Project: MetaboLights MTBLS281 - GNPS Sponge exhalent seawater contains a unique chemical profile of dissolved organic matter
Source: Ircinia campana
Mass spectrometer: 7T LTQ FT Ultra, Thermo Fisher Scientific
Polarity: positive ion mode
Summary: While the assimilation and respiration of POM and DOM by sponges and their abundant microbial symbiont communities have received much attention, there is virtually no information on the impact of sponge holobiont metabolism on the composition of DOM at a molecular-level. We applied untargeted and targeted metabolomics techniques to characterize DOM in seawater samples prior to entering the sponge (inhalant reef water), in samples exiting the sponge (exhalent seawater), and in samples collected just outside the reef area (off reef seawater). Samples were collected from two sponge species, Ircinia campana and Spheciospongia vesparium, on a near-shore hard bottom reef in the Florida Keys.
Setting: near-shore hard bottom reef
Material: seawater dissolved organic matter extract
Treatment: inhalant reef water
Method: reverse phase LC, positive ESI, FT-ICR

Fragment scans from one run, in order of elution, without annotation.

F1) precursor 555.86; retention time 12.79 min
moz: [537.2297,538.3408,546.6472,547.2704,520.0969,511.2011,519.2502,512.2467,536.5911,510.1778,539.0972,494.2188,475.1468,493.2605]
intensity: [100.0,59.0,44.7,19.2,16.2,14.7,14.6,11.4,10.9,8.2,7.4,6.6,6.4,6.0]

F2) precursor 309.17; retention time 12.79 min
moz: [290.9904,273.1282,263.1237,292.0848,249.0330,265.1814,264.1761,281.0657,245.0323,255.1610,231.1832,289.9352]
intensity: [100.0,12.1,10.6,9.9,7.0,5.4,4.6,3.7,3.3,3.3,3.2,3.1]

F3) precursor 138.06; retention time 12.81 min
moz: [95.9037,96.8871,119.9669,109.8758,69.0264,120.9499,94.9521,56.0578]
intensity: [100.0,40.9,30.1,15.2,9.0,8.3,5.8,3.1]

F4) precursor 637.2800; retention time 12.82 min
moz: [619.1662,484.1436,601.0508,620.1466,593.1259,589.2559,466.2080,602.2302,591.3037,575.0840,627.8809,621.1424,556.9545,559.1299]
intensity: [100.0,18.4,12.6,12.0,11.5,10.7,10.1,7.8,7.5,5.9,5.5,4.4,3.9,3.6]

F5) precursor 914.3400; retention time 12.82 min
moz: [896.2026,895.3536,878.1515,852.4833,589.7736,478.2950,813.3682,883.5364,877.2519,837.9984,664.0535,863.4335,733.4183,867.1565]
intensity: [100.0,57.7,36.9,32.9,19.5,16.7,16.1,15.7,15.4,14.2,13.4,11.9,11.4,10.6]

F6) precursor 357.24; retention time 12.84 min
moz: [339.0933,143.9966,297.1890,339.7637,340.3185,313.0986,282.1582,311.0894,321.0906,312.0615,329.0768,213.1829,293.2106,314.1479]
intensity: [100.0,69.0,66.3,13.1,12.8,12.5,12.2,12.0,9.5,8.4,7.8,5.3,5.3,5.1]

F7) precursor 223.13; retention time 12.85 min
moz: [205.0097,176.9738,181.0374,195.0518,163.1713,187.0368,149.0634,204.1655,139.0308,181.8215,124.8937,121.0703,167.0763,179.0903]
intensity: [100.0,24.2,14.1,11.3,10.1,9.1,5.8,5.1,4.5,4.2,3.9,3.9,3.8,3.8]

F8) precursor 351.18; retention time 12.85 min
moz: [333.0618,305.1049,334.0249,315.1156,307.1215,287.1431,291.2283,259.2046,289.3317,306.0432,319.0128,323.1973,332.2723]
intensity: [100.0,15.2,11.8,9.7,5.2,4.7,4.0,3.9,3.7,3.6,3.1,3.1,3.0]

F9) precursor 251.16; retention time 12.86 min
moz: [233.0630,205.0325,189.1305,215.1622,191.0810,209.0430,223.0302,234.0010,194.9744,187.1280,206.0150,144.9677,163.0510,219.1861]
intensity: [100.0,18.7,17.7,11.9,11.1,7.1,6.6,5.9,5.3,5.0,3.8,3.8,3.7,3.2]

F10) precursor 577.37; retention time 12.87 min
moz: [559.1906,560.1453,568.7047,541.2727,524.9195,534.2552,513.1289,542.3339,533.2069,517.1543,546.7131,515.3696,523.2965,490.3964]
intensity: [100.0,38.5,26.5,20.9,9.4,8.2,8.1,8.0,7.6,6.7,6.5,5.8,4.7,3.9]

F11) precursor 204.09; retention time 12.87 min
moz: [185.9380,125.8978,204.0921,167.9302,176.0094,137.9785,162.0201,144.0968,189.1377,161.1843,157.9747]
intensity: [100.0,46.5,36.0,27.6,16.2,8.7,8.6,5.1,4.6,3.8,3.1]

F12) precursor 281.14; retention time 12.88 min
moz: [263.0802,235.1420,245.1328,221.0381,264.1152,253.1395,249.1511,217.2049,236.0531,236.9871,238.0986,207.1275]
intensity: [100.0,12.1,11.5,8.5,6.3,5.4,4.3,3.8,3.5,3.3,3.2,3.0]

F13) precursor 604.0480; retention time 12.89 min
moz: [586.0606,476.1151,585.2820,458.9552,225.9722,587.0093,560.1832,441.0914,567.1106,458.1993,584.6566,568.2068,558.9802,559.5177]
intensity: [100.0,92.7,60.5,40.0,32.0,23.4,20.6,13.7,9.4,8.5,8.2,8.2,8.0,7.1]

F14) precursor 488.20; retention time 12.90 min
moz: [470.1156,469.1335,471.0523,360.2645,452.1611,453.0664,444.2063,342.1838,443.2294,425.1361,428.3804]
intensity: [100.0,20.9,20.3,19.2,10.0,9.2,7.7,7.6,6.7,3.9,3.9]

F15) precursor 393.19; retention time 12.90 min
moz: [375.0751,347.1700,356.9607,376.0939,349.3082,348.0512,333.1403,329.0757,311.1289,339.1886,273.1447,361.1673,315.2579,331.3304]
intensity: [100.0,19.0,13.6,11.1,8.2,7.5,5.8,4.9,4.1,4.1,3.8,3.8,3.8,3.3]

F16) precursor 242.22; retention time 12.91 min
moz: [140.0415,154.0281,224.1306,210.1518,225.0215,141.1292,71.9923,214.0984,168.0916,195.9304,206.1103,200.0574,197.2141,198.0817]
intensity: [100.0,93.5,57.3,56.6,31.1,21.5,4.9,4.9,4.9,4.9,4.6,3.5,3.5,3.4]

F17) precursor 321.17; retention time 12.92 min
moz: [303.1135,285.2017,275.0870,261.0405,277.0299,303.8932,243.1262,257.0711,293.2595,276.1133,259.2894,263.0096,279.0679,249.0031]
intensity: [100.0,15.3,13.9,6.9,5.9,5.6,5.0,5.0,4.9,4.6,4.0,3.6,3.6,3.3]

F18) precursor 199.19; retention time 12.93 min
moz: [181.1317,158.0842,170.9868,157.1228,182.1363,122.0702,163.1903,69.9800,140.9886,68.8925,96.9393,97.9902,134.9613,81.0172]
intensity: [100.0,16.7,15.3,13.9,8.9,8.7,8.4,8.0,7.6,7.5,7.1,6.6,6.3,6.3]

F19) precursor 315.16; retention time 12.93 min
moz: [297.1087,287.0383,269.0458,298.1308,279.3184,241.0383,271.0853,270.2002,251.1202,259.1616,283.1094,255.0725,271.8700,257.0697]
intensity: [100.0,23.3,14.1,8.6,7.3,7.0,5.6,5.0,4.7,4.3,4.1,4.0,3.4,3.2]

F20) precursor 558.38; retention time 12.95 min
moz: [540.0111,540.9604,427.1888,399.1929,296.0596,314.1010,523.1808,514.1563,409.2421,549.2894,358.1388,513.1259,515.0961,496.4699]
intensity: [100.0,68.5,58.4,27.1,18.3,18.1,17.9,14.5,11.9,10.1,10.0,9.8,9.4,7.3]

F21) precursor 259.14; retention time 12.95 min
moz: [213.1528,241.0338,231.0962,242.0713,217.0784,199.1058,214.0724,215.1605]
intensity: [100.0,36.5,25.7,5.9,5.2,4.5,3.1,3.0]

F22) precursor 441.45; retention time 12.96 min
moz: [423.1034,424.2066,405.1414,397.0617,395.1317,396.1650,406.0647,342.2617,376.9813,381.0326,379.0872,408.7003,369.3414,378.1613]
intensity: [100.0,52.2,17.6,16.6,12.6,12.0,9.7,7.5,7.2,6.4,5.9,5.6,5.2,5.1]

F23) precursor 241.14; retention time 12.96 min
moz: [223.0316,205.0050,195.1018,213.1783,199.1073,224.0664,180.9606,197.0596,167.1460]
intensity: [100.0,12.3,7.5,7.0,6.9,6.2,5.8,5.6,3.7]

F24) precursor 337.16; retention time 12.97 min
moz: [319.0650,301.0357,320.0238,291.0616,277.1497,273.0965,292.0551,293.0580,295.0438,275.1273,304.9284]
intensity: [100.0,17.4,14.9,13.7,6.8,6.4,5.3,4.5,4.2,4.0,3.5]

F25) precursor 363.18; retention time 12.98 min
moz: [345.0811,326.9995,344.2340,346.0128,317.0858,318.1022,319.0757,301.2811,299.1204,316.1839,321.0482,303.2252,281.2913]
intensity: [100.0,14.2,13.9,12.2,11.8,7.3,5.7,5.5,5.0,4.5,3.6,3.6,3.5]

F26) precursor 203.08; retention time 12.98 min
moz: [184.8771,159.0528,157.0070,175.0350]
intensity: [100.0,19.7,7.7,4.1]

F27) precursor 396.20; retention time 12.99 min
moz: [378.1166,378.9898,361.1151,351.1151,350.1271,352.2961,333.0157,360.1320,307.1780,355.2538,328.1130,343.1685,334.2099,353.2846]
intensity: [100.0,54.5,22.9,22.3,14.9,13.1,12.7,8.9,4.7,4.2,4.1,3.8,3.6,3.5]

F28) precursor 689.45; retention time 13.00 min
moz: [671.1796,672.1094,653.1245,680.0685,656.9367,645.4711,642.8960,646.4172,562.1745,385.0726,544.3210,543.3481,625.2751,643.4236]
intensity: [100.0,46.9,26.5,16.1,11.2,9.7,7.9,6.7,6.4,6.2,5.8,5.1,4.9,4.6]

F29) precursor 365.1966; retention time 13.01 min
moz: [347.1143,329.0648,319.0688,346.3337,348.0285,321.1878,301.0796,305.1247,320.1932,336.9866,283.1402,303.1720]
intensity: [100.0,19.1,12.6,10.4,9.8,7.3,5.4,5.1,4.2,3.8,3.6,3.6]

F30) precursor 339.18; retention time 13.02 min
moz: [321.0746,293.0832,321.9879,303.0562,279.1047,278.1430,307.1611,294.0110,295.0881,296.9074,320.3437,277.0652]
intensity: [100.0,14.4,11.0,9.8,6.0,5.0,4.7,4.4,4.2,3.2,3.2,3.0]

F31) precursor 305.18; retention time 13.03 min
moz: [287.0490,269.1792,286.3559,259.1632,245.2057,227.1921,240.9703,261.0570,277.1237,288.0163,242.9149,231.0900,260.2410,251.2348]
intensity: [100.0,19.2,13.4,9.9,8.0,5.5,5.4,5.4,5.3,4.8,4.8,4.2,3.9,3.8]

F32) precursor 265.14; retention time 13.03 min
moz: [247.0769,219.0114,205.0922,229.2102,223.0201,237.1035,248.0541,221.0711,222.0015]
intensity: [100.0,20.9,10.9,9.1,8.4,7.0,6.2,4.2,3.3]

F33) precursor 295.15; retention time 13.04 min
moz: [277.0250,258.9789,249.1112,235.1833,267.0690,253.2523,278.1347,251.0610,230.9609,250.0909]
intensity: [100.0,14.3,12.1,9.7,6.2,5.5,5.3,5.2,4.9,3.7]

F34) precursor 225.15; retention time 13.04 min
moz: [207.0793,178.9979,182.9986,164.9389,189.0779,137.1135,197.0894,181.0536,166.9930,147.0554,208.1778,109.0754,163.1024]
intensity: [100.0,43.2,12.5,10.8,9.8,7.6,6.5,6.4,6.1,4.7,4.7,3.2,3.2]

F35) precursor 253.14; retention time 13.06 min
moz: [235.0683,217.1408,207.0961,193.1026,211.0274,188.9598,197.1120,236.1051,225.1658,175.0018,208.9715,221.0914,234.1378,177.0951]
intensity: [100.0,15.6,13.4,12.6,8.8,6.9,5.3,5.0,4.1,3.7,3.5,3.5,3.2,3.2]

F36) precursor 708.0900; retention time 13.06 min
moz: [690.0995,689.2823,663.2548,672.1313,691.3674,676.6414,664.1264,646.0944,627.6343,671.1993,627.0522,647.3028,581.3255,429.3688]
intensity: [100.0,34.2,20.8,16.9,16.8,12.5,11.4,11.0,10.3,9.2,6.5,6.2,6.0,6.0]

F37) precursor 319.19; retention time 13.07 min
moz: [301.0836,283.1173,273.1334,255.1715,265.1578,291.1158,259.1232]
intensity: [100.0,16.0,10.3,6.7,5.3,4.6,3.7]

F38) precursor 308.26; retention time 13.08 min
moz: [290.2003,291.0862,262.1357,248.2035,263.0858,161.0119,272.0075,280.1197,231.1864,240.2558,203.1261,133.1377,118.9782,105.0494]
intensity: [100.0,32.8,21.5,16.4,14.6,10.5,5.7,5.5,5.5,5.4,5.0,4.9,4.8,4.2]

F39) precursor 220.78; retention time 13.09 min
moz: [203.0130,202.1394,161.0568,193.1092,179.0837,174.9972,192.0061,177.0681,175.9906,178.0092,174.1321,164.9964,150.1104,204.0349]
intensity: [100.0,80.3,19.4,17.7,15.3,15.3,14.2,13.7,11.8,10.5,9.0,7.8,6.8,5.6]

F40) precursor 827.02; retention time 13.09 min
moz: [808.1431,809.1616,790.0870,791.2441,782.2166,746.1839,780.3749,765.1776,783.5012,728.9807,785.6128,285.2758,402.1392,681.2809]
intensity: [100.0,53.6,23.9,18.3,17.8,17.3,10.5,9.8,9.1,7.3,6.1,5.4,5.4,5.2]

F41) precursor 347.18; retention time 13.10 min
moz: [329.1160,301.1151,311.0665,287.1352,303.1289,283.0566,330.0538,319.1187,285.2743,205.0580,293.1358,302.1985,259.1863]
intensity: [100.0,13.2,10.3,6.8,5.8,4.9,4.7,3.9,3.8,3.3,3.2,3.2,3.1]

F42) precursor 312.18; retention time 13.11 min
moz: [294.0202,295.0036,267.0719,284.0804,276.1002,268.0034,252.0253,266.2676,249.2633,277.1386,270.1788,185.1759,248.7327,254.0647]
intensity: [100.0,41.7,32.8,14.3,13.4,11.5,11.1,9.8,8.2,7.9,5.7,5.4,5.0,4.3]

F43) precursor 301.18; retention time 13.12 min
moz: [240.1402,283.0507,241.1459,283.9720,255.1967,265.1575,257.1107,273.1060,154.1238,214.1579,258.0607,227.1639,259.1870]
intensity: [100.0,74.9,37.1,13.0,12.9,7.4,6.4,6.3,4.9,4.8,3.2,3.2,3.1]

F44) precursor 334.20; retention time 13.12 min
moz: [316.0546,232.9611,316.9801,288.0283,289.1383,298.2464,301.9651,270.1246,292.0974,306.1891,111.0041,144.9837,290.1670,272.0591]
intensity: [100.0,44.8,29.4,24.3,14.0,9.5,8.8,6.3,6.2,6.1,5.7,5.3,5.0,5.0]

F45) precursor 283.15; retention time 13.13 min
moz: [265.0952,173.1044,237.0299,247.1644,213.2016,239.0739,255.2068,250.9984,223.0566,266.1320,221.1371,225.0780,211.1783,177.1752]
intensity: [100.0,26.4,17.6,12.4,11.9,11.1,9.2,8.2,7.0,6.7,5.7,4.5,4.2,3.8]

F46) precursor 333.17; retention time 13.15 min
moz: [315.0571,287.1107,297.1352,289.1467,269.0337,273.2106,315.8334,279.1169,255.1947]
intensity: [100.0,17.0,13.4,9.5,6.7,6.0,5.6,4.6,3.3]

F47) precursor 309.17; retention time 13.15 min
moz: [291.0722,273.0857,263.1024,264.0680,290.1658,292.0547,281.0701,245.0609,281.9246,221.1422,264.9613]
intensity: [100.0,19.1,10.0,9.7,8.3,8.1,6.2,6.1,3.8,3.7,3.6]

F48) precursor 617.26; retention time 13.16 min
moz: [599.2830,598.6521,581.1038,600.1312,573.2032,571.0980,572.0256,607.9196,586.1289,500.2401,581.7989,554.6401,608.5095,343.1448]
intensity: [100.0,55.7,32.0,26.2,20.5,20.5,13.6,11.4,9.5,8.9,8.7,8.0,7.8,6.2]

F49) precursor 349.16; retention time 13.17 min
moz: [331.0895,303.0395,313.0346,285.0793,332.1378,330.1329,295.1245,287.2166,289.2116,305.1770,271.0029,304.0009,269.1583,291.2988]
intensity: [100.0,19.7,15.5,6.9,6.3,5.6,4.1,3.9,3.9,3.8,3.6,3.6,3.3,3.2]

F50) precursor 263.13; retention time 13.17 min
moz: [245.0248,217.0576,203.0390,235.0333,219.0441,227.1960,221.0833,263.1305,201.0105,173.1124,220.0571,198.9108,188.9735,246.0829]
intensity: [100.0,22.0,11.8,11.2,10.9,10.8,9.0,8.9,6.2,5.4,4.5,4.2,4.1,3.7]

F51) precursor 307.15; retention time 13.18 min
moz: [289.0693,271.1512,261.0645,307.1469,289.9861,288.1562,279.0417,263.1883,249.3020,265.0780,229.1785,262.0708,246.9991,243.1044]
intensity: [100.0,15.8,13.1,11.2,7.0,6.8,5.5,5.3,4.7,4.0,3.8,3.7,3.7,3.5]

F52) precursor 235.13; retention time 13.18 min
moz: [217.0417,179.0862,150.9458,189.0638,207.0240,175.1219,193.0116,198.9473,177.1984,173.1539,218.0053,191.1844,220.0589,123.0557]
intensity: [100.0,35.8,24.4,19.8,16.0,14.9,10.9,8.4,5.5,4.9,4.9,4.2,4.1,3.5]

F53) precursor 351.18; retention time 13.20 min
moz: [333.0382,315.1324,334.1592,305.1104,287.0972,306.1239,307.1662,308.0639,263.2969,332.3566,292.0464]
intensity: [100.0,21.2,17.4,16.3,9.0,6.9,6.5,4.7,3.9,3.6,3.2]

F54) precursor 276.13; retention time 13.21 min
moz: [258.0481,259.0885,248.2215,234.2713,232.2747,230.1871,244.1511,218.1773,231.0542,190.0734,216.0702]
intensity: [100.0,11.8,11.2,7.0,6.7,6.6,5.1,4.8,4.7,3.7,3.1]

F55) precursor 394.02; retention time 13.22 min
moz: [376.0588,249.0473,375.0846,377.1020,248.1047,349.2207,348.1821,266.1773,357.2281,358.3135,234.0609,194.0068,359.0448,331.1435]
intensity: [100.0,19.2,16.3,9.0,7.1,6.2,6.1,5.1,5.0,4.5,4.3,4.3,4.2,3.1]

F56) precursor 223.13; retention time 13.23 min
moz: [204.9856,177.0400,163.0123,181.0718,195.1121,167.0873,151.0173,159.0602,205.7605,139.0865,149.1380,187.0715,165.0738,181.9495]
intensity: [100.0,28.8,13.7,11.9,10.4,8.1,5.4,5.1,4.8,4.8,4.6,4.6,4.4,3.3]

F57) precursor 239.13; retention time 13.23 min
moz: [221.0264,193.0496,179.0532,211.0790,182.0527,203.0181,181.0722,206.9467,197.0052,164.9827,151.0273,175.1010,123.0410,222.1353]
intensity: [100.0,22.0,19.5,13.5,13.5,10.5,10.5,9.9,9.5,8.6,8.3,7.1,6.0,5.6]

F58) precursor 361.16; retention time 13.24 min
moz: [343.1209,342.2014,344.0529,325.0957,315.2659,317.1058,333.1742,301.1167,297.0908,316.2564,299.1017,237.1698,329.2408]
intensity: [100.0,14.3,14.1,13.2,12.9,7.6,6.8,6.2,5.3,4.2,4.2,3.5,3.2]

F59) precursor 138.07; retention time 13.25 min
moz: [95.9469,119.9376,110.0154,120.9750,68.9371,116.9747,81.9266,92.0731,94.8703,108.8508,111.0326]
intensity: [100.0,61.7,45.5,25.0,24.4,18.7,9.7,7.6,7.3,7.0,3.5]

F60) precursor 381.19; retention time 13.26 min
moz: [363.0611,334.9340,344.9277,364.2166,321.1765,335.9879,336.9690,353.1110,250.0936,319.0962,299.1565,326.9681,307.2105]
intensity: [100.0,15.3,14.3,13.5,10.4,10.2,6.0,5.4,4.5,3.6,3.5,3.2,3.1]
